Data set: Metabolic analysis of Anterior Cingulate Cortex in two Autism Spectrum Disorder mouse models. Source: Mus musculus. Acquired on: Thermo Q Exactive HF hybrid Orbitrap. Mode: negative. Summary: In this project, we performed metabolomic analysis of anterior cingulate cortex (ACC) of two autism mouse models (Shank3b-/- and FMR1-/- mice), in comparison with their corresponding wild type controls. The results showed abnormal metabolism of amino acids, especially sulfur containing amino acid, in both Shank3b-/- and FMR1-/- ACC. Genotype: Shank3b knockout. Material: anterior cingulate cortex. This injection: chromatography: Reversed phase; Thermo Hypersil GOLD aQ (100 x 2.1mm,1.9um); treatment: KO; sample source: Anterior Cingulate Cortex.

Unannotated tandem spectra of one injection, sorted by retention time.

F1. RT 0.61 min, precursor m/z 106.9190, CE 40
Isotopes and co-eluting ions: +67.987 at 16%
strong (>30%): 89.926 106.919
medium (5-30%): 50.352 52.752 53.857 57.456 66.799 68.746 101.142

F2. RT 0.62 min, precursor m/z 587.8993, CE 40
strong (>30%): 78.437 90.913 113.649 187.271 210.350 228.467 302.294 333.930

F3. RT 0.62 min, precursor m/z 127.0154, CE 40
strong (>30%): 59.759 114.165

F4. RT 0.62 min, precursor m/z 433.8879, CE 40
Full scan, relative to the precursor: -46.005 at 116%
strong (>30%): 51.975 65.593 70.295 79.557 90.210 109.628 302.288 334.409

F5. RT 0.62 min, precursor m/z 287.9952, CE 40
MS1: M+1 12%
strong (>30%): 59.014
medium (5-30%): 72.295 74.659 77.581 112.792 115.385 139.699 151.667

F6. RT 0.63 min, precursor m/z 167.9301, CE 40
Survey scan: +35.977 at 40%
strong (>30%): 70.101 129.904 149.993 167.930

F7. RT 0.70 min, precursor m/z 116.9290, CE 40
strong (>30%): 99.926 116.929
weak (<5%): 100.926

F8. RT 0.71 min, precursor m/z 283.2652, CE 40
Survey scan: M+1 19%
strong (>30%): 283.265
weak (<5%): 106.919

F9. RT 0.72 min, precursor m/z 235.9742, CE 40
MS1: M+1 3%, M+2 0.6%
strong (>30%): 59.014
medium (5-30%): 191.985
weak (<5%): 208.951 235.974

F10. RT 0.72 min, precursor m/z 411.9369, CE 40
strong (>30%): 59.014 235.973
medium (5-30%): 56.010 126.927 234.976 355.082

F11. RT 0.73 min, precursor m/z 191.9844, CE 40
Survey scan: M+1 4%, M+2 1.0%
strong (>30%): 59.014
medium (5-30%): 107.927
weak (<5%): 90.924

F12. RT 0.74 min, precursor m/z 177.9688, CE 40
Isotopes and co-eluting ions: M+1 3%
strong (>30%): 59.014
weak (<5%): 90.924 91.932 151.953

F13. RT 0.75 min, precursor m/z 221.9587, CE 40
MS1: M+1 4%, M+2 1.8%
strong (>30%): 59.014 177.969
medium (5-30%): 54.737 61.521 67.177 83.429 125.319 151.953

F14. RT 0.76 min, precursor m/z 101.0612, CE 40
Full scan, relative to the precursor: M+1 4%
strong (>30%): 101.061
weak (<5%): 72.023

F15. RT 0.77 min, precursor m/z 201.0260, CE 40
strong (>30%): 59.014
medium (5-30%): 158.894 159.894 201.026
weak (<5%): 99.926 157.037

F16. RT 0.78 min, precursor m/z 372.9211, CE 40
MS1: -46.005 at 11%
strong (>30%): 59.014
medium (5-30%): 60.017 193.965 235.975 236.975 249.240

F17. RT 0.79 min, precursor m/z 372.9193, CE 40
strong (>30%): 59.014
medium (5-30%): 108.867 115.922 325.788

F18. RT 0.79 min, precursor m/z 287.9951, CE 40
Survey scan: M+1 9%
strong (>30%): 59.014
medium (5-30%): 56.239 56.479 69.126 69.319 69.914 71.641 138.252 165.076 194.334 200.742

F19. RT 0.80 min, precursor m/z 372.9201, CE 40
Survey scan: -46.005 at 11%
strong (>30%): 59.014
medium (5-30%): 108.921 236.973 284.899 302.292

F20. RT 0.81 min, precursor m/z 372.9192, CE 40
strong (>30%): 59.014 236.974
medium (5-30%): 71.061 169.996 330.912

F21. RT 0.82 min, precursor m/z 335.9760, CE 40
strong (>30%): 54.816 59.014 87.909 201.027

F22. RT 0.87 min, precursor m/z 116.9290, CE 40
strong (>30%): 99.926 116.929
weak (<5%): 100.926

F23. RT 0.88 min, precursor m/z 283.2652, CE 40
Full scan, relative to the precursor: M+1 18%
strong (>30%): 283.265
weak (<5%): 70.816

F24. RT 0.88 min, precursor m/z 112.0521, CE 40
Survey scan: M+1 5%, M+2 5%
strong (>30%): 112.052
weak (<5%): 70.045 71.174 84.113

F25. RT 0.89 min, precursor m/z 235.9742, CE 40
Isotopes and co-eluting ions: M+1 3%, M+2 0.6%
strong (>30%): 59.014
medium (5-30%): 191.985
weak (<5%): 208.951 235.974

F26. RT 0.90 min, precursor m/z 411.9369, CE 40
strong (>30%): 59.014 234.975 235.974
medium (5-30%): 51.920

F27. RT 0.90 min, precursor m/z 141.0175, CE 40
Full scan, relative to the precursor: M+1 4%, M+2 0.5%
strong (>30%): 59.014
medium (5-30%): 53.879 55.518 55.794 58.969 68.258 81.881 100.258 104.587 106.651 108.315

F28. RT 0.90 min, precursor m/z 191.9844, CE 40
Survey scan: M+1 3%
strong (>30%): 59.014
medium (5-30%): 107.927
weak (<5%): 90.924 148.939 150.935

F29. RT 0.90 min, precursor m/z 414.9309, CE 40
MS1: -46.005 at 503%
strong (>30%): 59.014 65.336 66.922 75.570 83.295 117.788 260.567 302.300 350.529

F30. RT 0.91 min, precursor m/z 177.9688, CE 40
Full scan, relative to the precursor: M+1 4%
strong (>30%): 59.014
weak (<5%): 90.924 91.932 177.968

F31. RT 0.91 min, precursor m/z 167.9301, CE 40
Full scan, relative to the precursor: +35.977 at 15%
strong (>30%): 62.247 63.798 167.930

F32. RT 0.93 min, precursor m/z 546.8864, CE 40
strong (>30%): 64.954 98.297 127.472 330.239 438.998

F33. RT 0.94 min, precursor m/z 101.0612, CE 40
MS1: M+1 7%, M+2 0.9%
strong (>30%): 101.061
weak (<5%): 57.035

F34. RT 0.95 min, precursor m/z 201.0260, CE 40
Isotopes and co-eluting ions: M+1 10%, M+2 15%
strong (>30%): 59.014
medium (5-30%): 157.037 201.027
weak (<5%): 158.894 159.015

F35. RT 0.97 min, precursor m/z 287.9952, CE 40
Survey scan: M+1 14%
strong (>30%): 59.014
medium (5-30%): 62.082 83.015 231.117

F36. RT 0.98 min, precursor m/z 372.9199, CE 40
strong (>30%): 59.014
medium (5-30%): 55.978 99.040 101.133 112.148 236.974

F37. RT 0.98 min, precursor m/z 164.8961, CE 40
strong (>30%): 164.896
weak (<5%): 106.978 118.924 122.003 138.064

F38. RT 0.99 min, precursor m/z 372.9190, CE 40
strong (>30%): 59.014
medium (5-30%): 54.585 57.582 65.233 70.219 81.630 98.236 136.626 181.183 204.580 276.413

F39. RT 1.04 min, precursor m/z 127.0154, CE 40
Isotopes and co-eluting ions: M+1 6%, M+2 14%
strong (>30%): 54.389 56.499 59.776 59.973 65.568 100.821 119.769

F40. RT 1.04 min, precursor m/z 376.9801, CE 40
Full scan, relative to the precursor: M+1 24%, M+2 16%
strong (>30%): 59.014 64.092 80.966 96.118 129.903 180.934 201.028 272.970 284.126

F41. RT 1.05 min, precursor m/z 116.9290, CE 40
strong (>30%): 99.926 116.929
weak (<5%): 100.926

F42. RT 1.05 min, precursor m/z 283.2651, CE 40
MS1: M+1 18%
strong (>30%): 283.265
weak (<5%): 70.816

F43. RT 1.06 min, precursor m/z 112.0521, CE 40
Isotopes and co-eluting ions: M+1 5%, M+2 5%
strong (>30%): 112.052
weak (<5%): 77.843 88.952 108.278

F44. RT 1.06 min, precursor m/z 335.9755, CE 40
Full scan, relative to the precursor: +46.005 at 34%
strong (>30%): 53.222 53.327 58.284 59.014 61.186 66.564 95.109 95.243 102.787 201.027

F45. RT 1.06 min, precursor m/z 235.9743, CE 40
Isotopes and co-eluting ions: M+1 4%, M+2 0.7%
strong (>30%): 59.014
medium (5-30%): 191.985
weak (<5%): 208.951 235.974

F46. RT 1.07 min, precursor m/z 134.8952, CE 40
strong (>30%): 134.895
medium (5-30%): 92.930
weak (<5%): 96.953 116.914

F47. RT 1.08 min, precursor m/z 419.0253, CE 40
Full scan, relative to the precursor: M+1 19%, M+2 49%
strong (>30%): 81.055 86.094 88.107 261.947 302.292 313.250

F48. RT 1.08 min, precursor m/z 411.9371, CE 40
strong (>30%): 51.001 53.907 59.014 102.971 112.977 203.190 235.975 292.289 302.287 364.164 372.423
medium (5-30%): 61.988

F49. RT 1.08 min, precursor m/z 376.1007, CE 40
strong (>30%): 85.079 96.010 127.051 231.174 289.079

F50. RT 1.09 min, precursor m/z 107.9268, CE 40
strong (>30%): 90.924 107.927
medium (5-30%): 91.921
weak (<5%): 61.026

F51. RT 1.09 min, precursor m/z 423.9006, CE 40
strong (>30%): 95.811 167.000 197.648 320.316

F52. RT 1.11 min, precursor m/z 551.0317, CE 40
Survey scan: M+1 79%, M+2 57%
strong (>30%): 71.961 90.934 100.942 101.127 117.862 149.109 299.030 302.310

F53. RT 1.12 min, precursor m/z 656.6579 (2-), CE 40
strong (>30%): 111.759 112.199 130.398 144.369 146.747 206.734 232.722 302.302 324.560 360.286

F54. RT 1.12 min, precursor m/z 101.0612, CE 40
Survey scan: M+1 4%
strong (>30%): 101.061
medium (5-30%): 99.926 100.926
weak (<5%): 100.934 100.942 100.961 101.025

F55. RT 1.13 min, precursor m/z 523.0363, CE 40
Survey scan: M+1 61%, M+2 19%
strong (>30%): 111.009 191.021 331.009
medium (5-30%): 96.961 130.833 138.986 167.812

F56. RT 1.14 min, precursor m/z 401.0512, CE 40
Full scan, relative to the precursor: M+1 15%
strong (>30%): 96.960
medium (5-30%): 78.960
weak (<5%): 101.134 302.304 321.138

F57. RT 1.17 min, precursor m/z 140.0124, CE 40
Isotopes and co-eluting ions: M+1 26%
strong (>30%): 78.959
weak (<5%): 59.014 140.012

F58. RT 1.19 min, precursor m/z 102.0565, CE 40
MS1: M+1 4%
strong (>30%): 102.056
weak (<5%): 84.046

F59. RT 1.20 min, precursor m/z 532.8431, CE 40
strong (>30%): 78.960 124.008
medium (5-30%): 92.928 96.970 111.061 149.142 169.990 302.278 309.968 503.393

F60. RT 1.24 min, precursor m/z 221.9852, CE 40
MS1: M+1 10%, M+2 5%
strong (>30%): 78.959 124.008
medium (5-30%): 79.958 96.970 140.013
weak (<5%): 59.014 80.965 101.141 123.982 126.892 146.046 146.067 149.992

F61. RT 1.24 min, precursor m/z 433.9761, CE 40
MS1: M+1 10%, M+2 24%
strong (>30%): 124.008
medium (5-30%): 79.958 271.005
weak (<5%): 78.959 145.062 168.029 302.295

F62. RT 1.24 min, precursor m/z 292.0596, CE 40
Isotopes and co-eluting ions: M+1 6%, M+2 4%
strong (>30%): 124.008
medium (5-30%): 79.958 145.062
weak (<5%): 292.059

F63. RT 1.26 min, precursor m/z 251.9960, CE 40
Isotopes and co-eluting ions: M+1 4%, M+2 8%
strong (>30%): 124.008
medium (5-30%): 79.958 89.025
weak (<5%): 78.959 154.013

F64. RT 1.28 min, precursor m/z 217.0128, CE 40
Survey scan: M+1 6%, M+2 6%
strong (>30%): 89.025

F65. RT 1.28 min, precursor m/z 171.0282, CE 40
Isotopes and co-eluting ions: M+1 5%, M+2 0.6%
strong (>30%): 89.025

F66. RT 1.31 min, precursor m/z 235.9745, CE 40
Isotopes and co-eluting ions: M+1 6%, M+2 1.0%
strong (>30%): 59.014
medium (5-30%): 124.008 191.985
weak (<5%): 79.958 154.063 208.951 235.974

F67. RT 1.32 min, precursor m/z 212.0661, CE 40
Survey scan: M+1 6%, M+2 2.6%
strong (>30%): 88.041
medium (5-30%): 130.063
weak (<5%): 112.052

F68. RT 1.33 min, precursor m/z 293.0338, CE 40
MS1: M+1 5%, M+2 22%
strong (>30%): 124.008
medium (5-30%): 79.958 88.041 130.063
weak (<5%): 78.959

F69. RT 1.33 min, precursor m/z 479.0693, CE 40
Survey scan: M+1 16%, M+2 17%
strong (>30%): 88.041 130.063
medium (5-30%): 212.066 283.116
weak (<5%): 59.014 112.052 114.056 128.036 241.092 302.293

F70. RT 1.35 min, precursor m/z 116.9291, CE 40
strong (>30%): 99.926 116.929
weak (<5%): 73.030 100.926

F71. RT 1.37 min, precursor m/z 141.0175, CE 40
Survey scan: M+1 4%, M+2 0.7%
strong (>30%): 59.014

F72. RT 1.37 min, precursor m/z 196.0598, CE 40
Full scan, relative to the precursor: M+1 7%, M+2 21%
strong (>30%): 114.056
weak (<5%): 59.014 128.036

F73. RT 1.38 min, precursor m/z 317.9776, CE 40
strong (>30%): 59.014 235.974
medium (5-30%): 141.018 191.985
weak (<5%): 149.111

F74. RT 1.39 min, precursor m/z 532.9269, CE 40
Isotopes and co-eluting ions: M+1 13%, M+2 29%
strong (>30%): 59.014 141.017
medium (5-30%): 156.992 159.099 185.069 197.980 203.782 236.970 238.994 302.299 379.247
